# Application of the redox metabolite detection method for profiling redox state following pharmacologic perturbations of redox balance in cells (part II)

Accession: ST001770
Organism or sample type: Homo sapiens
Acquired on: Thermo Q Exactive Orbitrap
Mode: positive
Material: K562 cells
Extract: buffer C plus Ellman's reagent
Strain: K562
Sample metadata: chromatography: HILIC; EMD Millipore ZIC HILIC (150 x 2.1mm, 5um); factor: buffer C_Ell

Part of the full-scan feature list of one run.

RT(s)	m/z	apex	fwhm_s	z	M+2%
519	104.107	4.2e6	17	1	-
519	259.107	2.6e6	15	-	-
519	121.069	2.4e6	9	-	-
519	296.065	1.5e6	9	-	-
519	336.086	1.2e6	13	-	-
521	132.077	1.0e9	9	-	-
521	537.194	4.3e6	11	-	-
521	258.091	2.3e6	13	-	-
521	125.000	1.9e6	11	-	-
521	290.134	1.4e6	13	-	-
523	90.055	3.6e7	9	-	-
523	389.179	2.9e7	11	1	2
523	515.212	2.6e7	9	1	5
523	258.121	3.2e6	19	-	-
523	132.036	2.3e6	11	-	-
523	666.130	1.2e6	17	-	-
525	133.080	5.3e7	15	1	-
525	133.074	1.2e7	15	1	-
525	114.066	1.0e7	15	1	-
525	132.071	7.0e6	15	-	-
525	132.081	6.6e6	17	-	-
525	132.116	2.4e6	9	-	-
525	115.050	1.3e6	15	-	-
527	263.145	2.1e7	11	1	-
527	132.082	7.0e6	6	-	-
527	134.081	4.7e6	15	-	-
527	132.085	2.1e6	9	-	-
527	343.164	1.4e6	17	-	-
530	132.083	2.8e6	17	-	-
530	132.086	1.3e6	11	-	-
532	86.060	5.4e6	15	-	-
532	141.999	4.1e6	9	-	-
532	114.055	2.5e6	17	-	-
532	950.819	1.4e6	13	-	-
534	132.066	1.3e8	11	1	-
534	129.066	1.9e7	11	1	-
534	309.128	1.2e6	13	-	-
536	156.077	1.1e8	15	1	1
536	203.052	1.6e7	9	1	-
536	110.071	7.8e6	11	1	-
536	165.088	4.2e6	15	-	-
536	355.067	3.9e6	19	1	-
536	301.126	3.9e6	11	-	-
536	230.095	3.5e6	11	1	-
536	297.057	2.9e6	13	-	-
536	194.102	1.6e6	13	-	-
536	176.091	1.6e6	13	-	-
536	129.139	1.5e6	52	-	-
536	232.042	1.4e6	9	-	-
536	157.074	1.1e6	17	-	-
538	170.057	8.1e7	11	1	1
538	339.107	6.1e6	11	1	-
538	325.126	4.1e6	11	1	-
538	348.070	4.1e6	13	1	-
538	192.039	2.0e6	9	-	-
538	123.988	1.7e6	17	-	-
538	72.081	1.2e6	13	-	-
540	229.118	1.8e7	13	1	-
540	398.168	2.3e6	9	1	-
540	101.071	1.8e6	9	-	-
542	146.092	4.7e6	13	-	-
542	316.126	2.1e6	9	-	-
545	664.115	3.1e7	13	1	6
545	332.561	8.2e6	13	2	-
545	169.058	5.2e6	15	-	-
545	123.055	3.5e6	15	-	-
545	130.044	2.6e6	9	-	-
547	110.027	4.6e6	13	-	-
547	147.082	4.1e6	15	-	-
547	130.055	3.3e6	19	-	-
547	130.054	2.5e6	17	-	-
547	102.055	1.9e6	21	-	-
547	147.068	1.4e6	13	-	-
547	542.068	1.2e6	13	-	-
547	130.042	1.1e6	13	-	-
549	147.076	6.2e8	19	1	1
549	130.050	4.4e8	19	1	1
549	84.044	2.5e7	13	1	-
549	101.071	8.1e6	17	-	-
549	148.073	4.7e6	17	-	-
549	131.047	1.5e6	19	-	-
549	171.076	1.2e6	17	-	-
551	147.071	4.6e6	13	-	-
551	522.120	2.1e6	9	-	-
555	126.022	8.5e7	15	1	5
555	251.036	5.1e6	13	-	-
555	508.104	2.3e6	11	1	-
557	90.055	1.3e7	6	-	-
557	473.119	6.9e6	13	1	-
557	633.118	1.3e6	9	-	-
557	758.132	1.3e6	9	1	-
557	773.075	1.3e6	17	1	30
560	133.061	1.4e8	13	1	1
560	87.055	1.3e7	13	1	-
560	116.034	1.0e7	11	1	-
560	147.084	1.4e6	11	-	-
560	74.024	1.3e6	13	-	-
560	88.039	1.2e6	26	-	-
562	90.055	3.4e7	9	1	-
562	87.044	1.6e6	6	-	-
564	177.039	3.0e7	17	1	1
564	141.018	6.9e6	17	1	-
564	131.053	6.4e6	13	-	-
564	194.066	3.3e6	17	1	-
564	129.018	3.0e6	19	-	-
564	155.042	3.0e6	15	-	-
564	95.013	1.5e6	17	-	-
566	333.085	8.5e7	17	1	4
566	104.070	2.1e7	13	1	-
566	199.021	1.2e7	9	1	-
566	227.113	8.4e6	11	1	-
566	86.060	3.6e6	13	1	-
566	148.004	1.4e6	19	-	-
568	156.077	3.2e7	13	-	-
568	355.067	3.6e6	11	-	-
568	537.041	1.5e6	15	1	11
568	303.177	1.1e6	13	-	-
570	399.144	1.1e8	13	1	4
570	298.096	7.2e6	13	1	4
570	250.093	2.8e6	13	1	-
570	136.062	1.5e6	15	-	-
572	106.050	1.3e7	13	1	-
572	74.096	4.0e6	58	-	-
572	538.134	1.1e6	9	-	-
575	216.063	6.9e6	15	1	-
575	76.039	4.3e6	9	-	-
575	516.152	1.2e6	21	-	-
575	242.076	1.1e6	13	-	-
577	185.070	5.9e6	9	-	-
577	582.210	2.8e6	13	1	-
577	389.121	2.7e6	15	-	-
577	184.054	1.7e6	11	-	-
579	339.107	5.4e6	15	1	-
579	184.062	4.6e6	15	-	-
579	184.008	2.4e6	21	-	-
579	427.105	2.0e6	17	-	-
579	86.096	1.4e6	11	-	-
581	184.073	1.9e9	17	1	1
581	367.138	3.2e8	13	1	2
581	550.205	9.8e6	11	1	-
581	125.000	6.5e6	17	-	-
581	102.055	6.4e6	13	-	-
581	395.160	2.1e6	19	-	-
581	156.042	1.8e6	13	-	-
581	98.984	1.6e6	28	-	-
581	733.269	1.1e6	9	-	-
583	148.060	1.4e8	13	1	1
583	130.050	3.3e7	13	-	-
583	184.066	1.4e7	17	-	-
583	84.044	6.8e6	13	-	-
583	206.055	5.3e6	21	-	-
585	184.082	6.8e6	15	-	-
585	176.055	2.6e6	13	-	-
587	176.103	4.8e6	15	1	-
587	134.044	2.6e6	9	-	-
590	262.050	5.3e6	49	-	-
590	159.076	4.1e6	15	-	-
590	710.116	1.4e6	13	-	-
592	688.134	1.2e7	13	1	11
592	162.076	1.4e6	13	-	-
594	505.069	1.4e8	13	1	8
594	134.045	1.1e7	11	1	-
594	306.075	4.1e6	13	1	4
594	527.051	2.8e6	15	1	10
594	88.039	1.8e6	13	-	-
594	116.034	1.3e6	13	-	-
596	173.021	2.6e6	13	-	-
600	428.036	3.8e6	17	1	-
600	114.091	1.3e6	11	-	-
602	489.114	2.1e7	13	1	3
602	716.104	3.3e6	11	1	12
602	114.066	1.9e6	6	-	-
605	395.108	9.5e6	11	1	2
607	212.043	1.1e8	13	1	1
607	423.078	2.2e7	9	1	3
607	132.077	7.8e6	13	1	-
607	131.118	3.4e6	11	-	-
607	634.113	3.1e6	11	1	-
607	276.118	2.3e6	13	1	-
607	819.123	2.2e6	13	1	9
607	105.110	1.7e6	6	-	-
607	213.040	1.1e6	13	-	-
609	608.088	1.4e7	15	1	6
611	204.086	7.2e6	15	1	-
611	615.153	2.9e6	15	1	8
611	324.058	2.7e6	17	1	-
611	138.055	2.2e6	15	1	-
611	405.009	1.1e6	15	-	-
613	104.107	3.8e7	15	-	-
613	131.118	4.1e6	13	1	-
613	114.091	2.8e6	22	1	-
615	630.070	1.3e6	15	1	-
620	104.107	3.1e7	13	1	-
620	255.064	1.2e6	11	1	-
622	399.144	3.2e6	17	1	4
624	258.109	2.9e6	9	1	-
624	241.031	2.4e6	13	1	-
626	265.111	1.6e7	24	1	4
626	146.165	7.5e6	13	1	-
626	74.096	3.1e6	148	1	-
626	122.071	3.0e6	24	1	-
626	144.048	1.2e6	24	-	-
637	204.086	1.6e6	15	1	-
644	223.074	1.0e7	13	1	5
644	335.073	2.1e6	15	1	-
646	279.047	6.2e6	9	1	-
646	198.097	5.3e6	13	1	-
646	130.050	2.6e6	33	-	-
646	283.018	2.1e6	17	1	-
646	98.984	1.4e6	11	-	-
648	203.052	1.6e7	9	1	1
648	243.026	3.2e6	13	1	-
648	383.115	1.9e6	9	1	-
648	171.113	1.7e6	196	1	-
648	261.036	1.3e6	11	-	-
648	244.079	1.2e6	9	1	-
648	447.067	1.1e6	13	1	-
652	212.095	2.4e7	50	1	-
652	136.062	5.7e6	9	1	-
652	348.069	2.3e6	22	1	-
652	428.036	1.9e6	22	1	-
652	273.036	1.1e6	17	1	-
654	508.002	4.9e7	17	1	3
654	570.998	1.5e6	19	-	-
657	529.969	4.0e6	17	1	19
659	337.171	1.2e6	19	1	-
659	214.090	1.1e6	41	-	-
665	405.009	1.2e7	15	1	2
665	584.088	5.3e6	15	1	5
665	422.035	4.2e6	15	1	2
667	291.129	3.9e6	13	1	-
667	188.175	1.8e6	72	1	-
667	303.047	1.3e6	20	1	-
667	589.044	1.3e6	15	1	-
672	175.144	2.1e6	17	1	-
676	127.039	1.1e6	13	1	-
678	305.097	7.7e6	13	1	2
678	427.094	6.7e6	13	1	8
678	350.155	4.9e6	13	1	2
678	148.060	2.1e6	13	1	-
678	327.079	1.5e6	15	1	-
678	283.018	1.4e6	15	1	-
678	225.015	1.2e6	13	1	-
680	375.114	2.7e6	13	1	3
683	242.641	4.3e6	17	2	-
683	277.102	3.0e6	11	1	-
685	203.150	8.4e6	20	1	-
707	146.165	1.6e6	28	1	-
709	613.158	4.7e6	13	1	10
709	307.082	1.4e6	15	2	-
720	506.944	1.5e6	15	1	21
722	484.975	1.1e7	17	1	3
722	502.002	6.8e6	17	1	3
726	506.957	1.5e6	22	1	-
731	210.061	1.6e6	13	1	-
733	322.992	1.6e6	26	1	-
735	189.160	5.2e6	20	1	-
737	215.016	1.7e6	17	1	-
741	483.991	5.5e6	20	1	3
741	606.084	1.2e6	15	1	5
750	116.070	5.8e6	22	1	-
750	133.097	4.4e6	22	1	-
750	115.086	1.8e6	22	1	2
765	243.965	1.3e6	20	1	5
770	161.128	4.7e6	17	1	-
770	146.165	3.5e6	26	1	-
781	405.009	1.8e6	15	1	3
781	598.067	1.2e6	15	1	4
787	523.997	2.5e6	24	1	4
798	137.071	1.8e7	13	-	-
798	146.165	5.7e6	11	-	-
807	137.071	2.6e7	22	1	-
811	169.095	2.2e6	20	-	-
816	147.113	3.5e7	20	1	-
816	130.086	1.8e7	20	1	-
816	358.200	2.6e6	20	1	5
818	246.181	2.0e6	22	1	-
818	155.127	1.1e6	17	-	-
820	322.076	4.6e6	13	1	2
820	344.058	2.0e6	13	1	-
824	129.138	1.1e6	35	-	-
831	118.086	2.6e6	447	1	-
833	175.119	9.2e7	9	-	-
844	116.070	1.4e6	13	-	-
848	175.119	3.5e8	22	1	-
848	349.230	1.4e7	22	1	1
848	523.342	2.3e6	19	1	-
850	176.116	4.4e6	26	1	-
850	158.092	2.8e6	26	1	-
850	175.111	2.6e6	17	-	-
850	130.097	1.7e6	26	-	-
853	386.206	3.8e6	30	-	-
853	185.127	2.2e6	24	-	-
855	371.211	4.2e6	26	1	-
855	175.112	2.2e6	17	-	-
859	197.101	2.8e6	39	-	-
861	175.128	1.2e6	28	-	-
879	276.195	3.2e6	536	1	-
879	189.134	1.6e6	22	1	-
1023	74.096	2.9e6	206	-	-
1084	129.138	1.1e6	35	-	-
1104	128.953	1.3e6	55	-	-
1109	74.096	2.4e6	35	-	-
1113	128.953	4.9e6	9	-	-
1117	129.138	1.3e6	154	-	-
1130	74.096	1.7e6	11	-	-
1130	234.076	1.4e6	41	-	-
1135	128.957	1.4e6	26	-	-
1135	130.957	1.4e6	13	-	-
1135	128.948	1.2e6	11	-	-
1135	393.863	1.1e6	19	-	-
1135	499.827	1.1e6	17	-	-
1137	486.838	1.1e7	21	1	6
1137	552.810	1.0e7	21	1	3
1137	592.801	4.3e6	19	1	13
1137	486.864	3.9e6	21	1	4
1137	570.846	3.6e6	19	-	-
1137	314.902	3.0e6	23	-	-
1137	720.773	2.2e6	19	-	-
1137	380.899	1.6e6	23	-	-
1137	128.958	1.5e6	26	-	-
1137	698.764	1.4e6	19	-	-
1137	716.828	1.3e6	19	-	-
1137	826.737	1.1e6	21	1	-
1137	822.792	1.1e6	19	1	-
1137	581.837	1.1e6	19	-	-
1139	128.953	2.2e8	26	1	-
1139	234.917	8.1e7	26	1	-
1139	274.909	6.9e7	23	1	1
1139	340.881	4.0e7	23	1	2
1139	380.873	2.6e7	21	1	2
1139	168.946	2.5e7	26	-	-
1139	446.845	2.1e7	21	1	2
1139	318.899	1.0e7	23	1	2
1139	424.863	9.7e6	21	-	-
1139	402.881	9.2e6	23	-	-
1139	508.846	5.2e6	21	1	-
1139	208.938	5.1e6	26	-	-
1139	530.828	5.0e6	21	1	4
1139	592.827	4.2e6	19	1	2
1139	658.773	4.2e6	21	-	-
1139	636.791	3.9e6	21	1	-
1139	614.809	3.5e6	21	1	5
1139	252.928	3.3e6	26	-	-
1139	464.882	2.9e6	23	1	4
1139	676.809	2.8e6	19	-	-
1139	698.791	2.7e6	19	1	5
1139	654.828	2.7e6	21	1	6
1139	358.892	2.3e6	23	-	-
1139	782.773	1.9e6	19	1	-
1139	632.846	1.7e6	19	1	-
1139	548.864	1.6e6	19	-	-
1139	764.736	1.6e6	19	1	-
1139	804.757	1.6e6	19	-	-
1139	420.866	1.5e6	21	-	-
1139	738.810	1.5e6	19	1	-
1139	435.854	1.4e6	21	-	-
1139	354.894	1.3e6	21	-	-
1139	541.819	1.2e6	21	-	-
1139	742.755	1.1e6	19	-	-
1141	296.917	4.9e6	26	-	-
1141	526.882	1.8e6	21	-	-
1141	128.948	1.3e6	15	-	-
1141	760.791	1.1e6	19	-	-
1169	144.927	4.2e6	13	1	7
1171	160.901	4.4e6	7	-	-
1176	94.930	3.8e6	9	-	-
1178	160.901	7.7e6	20	1	14
1180	298.813	1.9e6	20	-	-
1180	216.867	1.1e6	22	-	-
1184	176.875	3.1e7	20	1	22
1184	232.841	2.0e6	20	-	-
1186	314.787	3.6e6	17	1	34
1186	250.050	2.1e6	37	1	-
1186	276.831	1.3e6	20	-	-
1186	370.753	1.1e6	17	-	-
1213	74.096	1.9e6	68	-	-
1224	144.927	1.2e6	22	-	-
